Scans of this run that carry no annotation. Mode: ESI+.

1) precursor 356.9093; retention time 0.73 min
weak (up to 10%):
289.041 287.885 152.959 116.071 106.951
strong (30 to 70%):
288.922
very strong (over 70%):
220.934 90.977

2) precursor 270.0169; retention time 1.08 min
weak (up to 10%):
237.017 229.014 154.044 138.049 137.046 136.062 112.051
medium (10 to 30%):
228.991 203.011 200.996 185.001
strong (30 to 70%):
247.001
very strong (over 70%):
219.006

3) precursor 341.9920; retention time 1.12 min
weak (up to 10%):
323.971 313.996 305.962 300.003 278.974 273.010 255.003 236.102 229.024 227.006 176.056 151.047 100.898 83.073
medium (10 to 30%):
301.006 295.972
very strong (over 70%):
177.063

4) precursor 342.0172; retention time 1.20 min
weak (up to 10%):
319.023 269.993 252.990 231.977 225.967 216.990 215.983 213.966 198.980 179.079 172.977 127.050 100.076 90.948 81.034 77.109 77.104
medium (10 to 30%):
265.998 261.988 199.988 177.064
very strong (over 70%):
243.977

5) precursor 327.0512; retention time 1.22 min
weak (up to 10%):
304.034 274.024 251.001 201.018 188.001 169.990 166.019 156.982 125.084 97.089
medium (10 to 30%):
286.025 174.992
very strong (over 70%):
98.985

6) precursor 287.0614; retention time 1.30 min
weak (up to 10%):
245.993 222.074 171.014 113.021 77.105
medium (10 to 30%):
90.977
strong (30 to 70%):
287.061
very strong (over 70%):
87.978

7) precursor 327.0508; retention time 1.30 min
weak (up to 10%):
251.000 229.013 219.029 201.019 188.000 181.009 169.990 166.019 156.982 125.084 90.977
medium (10 to 30%):
304.035 286.024 174.992 97.089
very strong (over 70%):
98.985

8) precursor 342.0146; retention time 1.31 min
weak (up to 10%):
296.008 269.993 252.990 233.995 231.978 226.975 225.967 216.991 215.983 213.968 200.972 197.971 157.966 127.050 100.076 99.045 90.948 81.034
medium (10 to 30%):
265.998 261.988 199.988
very strong (over 70%):
243.978

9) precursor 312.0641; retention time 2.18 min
weak (up to 10%):
308.364 225.032 200.995 197.000 180.088 173.001 156.969 150.078 148.062 132.967 77.109 77.106 77.102 77.097
medium (10 to 30%):
261.053 241.026
strong (30 to 70%):
271.037 243.043 227.048
very strong (over 70%):
289.048 245.058

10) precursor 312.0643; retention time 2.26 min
weak (up to 10%):
308.378 215.010 200.995 197.002 180.088 156.969 153.100 148.062 131.973 77.105 77.101 77.095
medium (10 to 30%):
271.036 261.053 243.042 241.027
strong (30 to 70%):
227.047
very strong (over 70%):
289.048 245.058

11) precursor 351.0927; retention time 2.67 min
weak (up to 10%):
305.052 268.104 219.113 198.037 186.127 158.060 117.913 105.078
medium (10 to 30%):
199.045 136.062
very strong (over 70%):
305.087 283.105 90.977

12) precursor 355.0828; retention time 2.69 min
weak (up to 10%):
332.066 268.050 252.990 228.019 226.003 210.008 169.990 154.073 153.115 138.091 90.977
medium (10 to 30%):
314.056 296.045 272.009
very strong (over 70%):
253.998

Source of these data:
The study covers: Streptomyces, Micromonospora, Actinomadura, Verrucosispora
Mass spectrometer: Q Exactive
Study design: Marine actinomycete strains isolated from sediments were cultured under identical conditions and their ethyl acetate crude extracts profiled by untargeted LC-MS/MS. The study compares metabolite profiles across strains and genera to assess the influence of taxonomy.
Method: Q Exactive, C18, positive mode
Medium: medium A1
Material: bacterial culture crude extract
Time: 7 days
Extract: ethyl acetate
Strain: PTE-049
Data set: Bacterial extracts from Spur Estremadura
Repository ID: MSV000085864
